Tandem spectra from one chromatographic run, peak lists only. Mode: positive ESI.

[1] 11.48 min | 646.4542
264.2687 100
265.2682 7
282.2780 33
342.2267 6
380.2521 11
389.2586 7
409.2695 7
438.2804 10
563.3783 7
632.1033 7
632.4222 10
632.6265 14
632.7675 9
643.4472 11

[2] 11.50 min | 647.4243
252.2683 10
264.2693 100
265.2759 16
282.2802 32
380.2450 4
389.2556 6
447.2986 7
563.3807 6
632.0992 5
632.4230 5
632.6432 10
632.7509 4
647.4255 85

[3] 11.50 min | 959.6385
99.0803 1
157.1256 2
200.1232 2
283.2603 2
505.3467 1
533.3365 2
591.3638 2
649.4133 3
765.5005 2
766.5274 1
823.5391 2
936.6331 1
939.6176 1
957.1711 4
957.6722 3
959.6426 100

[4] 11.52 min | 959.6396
115.0752 2
157.1237 2
186.1228 2
283.2614 2
533.3345 2
591.3763 2
649.4160 2
707.4495 1
765.4826 2
881.5981 2
959.6419 100

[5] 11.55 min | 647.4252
252.2675 15
264.2701 100
265.2740 17
282.2759 16
632.6351 8
647.4286 94

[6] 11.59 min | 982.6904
283.2658 24
284.2685 5
982.6874 100

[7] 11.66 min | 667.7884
409.2721 3
417.2482 2
652.1140 4
667.7889 100

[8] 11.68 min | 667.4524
447.2832 2
505.3277 2
651.4296 2
651.7734 3
667.4520 100

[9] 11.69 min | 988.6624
283.2660 4
311.3010 3
707.4674 3
984.6875 5
986.1966 4
988.6654 100

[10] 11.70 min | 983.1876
283.2653 9
311.2988 6
881.5815 4
983.1900 100

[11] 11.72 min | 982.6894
283.2637 12
284.2678 4
311.2942 7
649.4301 4
737.5041 3
982.6921 100

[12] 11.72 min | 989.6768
649.4265 3
707.4562 3
765.4972 3
986.6830 3
989.6716 100

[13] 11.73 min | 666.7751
157.1276 4
409.2636 4
438.2928 3
467.3049 4
481.3062 5
651.4404 10
651.7817 7
652.1060 5
662.5231 4
663.4664 4
663.5273 5
663.7650 4
666.7727 100

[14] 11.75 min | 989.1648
206.1439 3
881.5812 3
985.2015 3
989.1669 100

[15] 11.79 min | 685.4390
683.4387 4
685.4375 100

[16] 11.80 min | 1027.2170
283.2657 14
311.2906 4
1025.6608 3
1027.2137 100

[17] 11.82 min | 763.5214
101.0720 33
184.0743 100
185.0777 8
760.5884 11
761.5880 6

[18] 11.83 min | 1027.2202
283.2618 12
311.2916 4
1024.2389 4
1027.2179 100

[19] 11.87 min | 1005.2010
283.2618 10
311.2986 3
1005.2018 100

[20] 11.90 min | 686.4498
670.7808 7
671.4625 3
683.4405 4
684.4438 6
686.4559 100

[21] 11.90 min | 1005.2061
283.2610 7
284.2747 2
311.2957 3
1005.2029 100

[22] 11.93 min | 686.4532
670.7737 3
671.1204 3
671.4503 5
686.4538 100

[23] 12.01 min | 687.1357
671.1188 4
684.4465 2
685.4442 5
687.1375 100

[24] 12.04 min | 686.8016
438.2847 3
440.3867 2
495.4467 2
671.1188 3
682.5436 2
686.8025 100

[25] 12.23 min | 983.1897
283.2628 3
311.2921 3
983.1909 100

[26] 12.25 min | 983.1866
283.2632 8
284.2665 2
983.1890 100

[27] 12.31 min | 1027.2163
283.2632 10
1027.2170 100

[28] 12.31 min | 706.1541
467.3178 7
706.1489 100

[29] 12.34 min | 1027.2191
283.2633 9
311.2869 2
1027.2175 100

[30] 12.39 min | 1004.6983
283.2660 9
311.2931 3
1004.7004 100

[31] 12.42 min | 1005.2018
283.2641 4
311.2994 3
1005.2025 100

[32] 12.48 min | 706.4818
705.7957 5
706.1500 74
706.4854 100
706.8188 73

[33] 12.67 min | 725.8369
685.4404 8
725.8336 100

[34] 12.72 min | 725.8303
685.4355 3
722.4803 3
725.8307 100

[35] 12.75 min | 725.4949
447.2846 4
685.4464 8
725.4960 100

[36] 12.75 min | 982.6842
283.2687 5
311.2937 4
982.6866 100

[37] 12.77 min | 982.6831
283.2601 3
982.6860 100

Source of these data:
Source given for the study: food metagenome
Mass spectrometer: maXis
Study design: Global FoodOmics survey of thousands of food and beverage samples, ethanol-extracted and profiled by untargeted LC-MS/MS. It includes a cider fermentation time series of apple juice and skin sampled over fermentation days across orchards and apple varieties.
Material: food
Method: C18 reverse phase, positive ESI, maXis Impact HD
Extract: ethanol-water
Study: GFOP - Food - Plate1-26;28
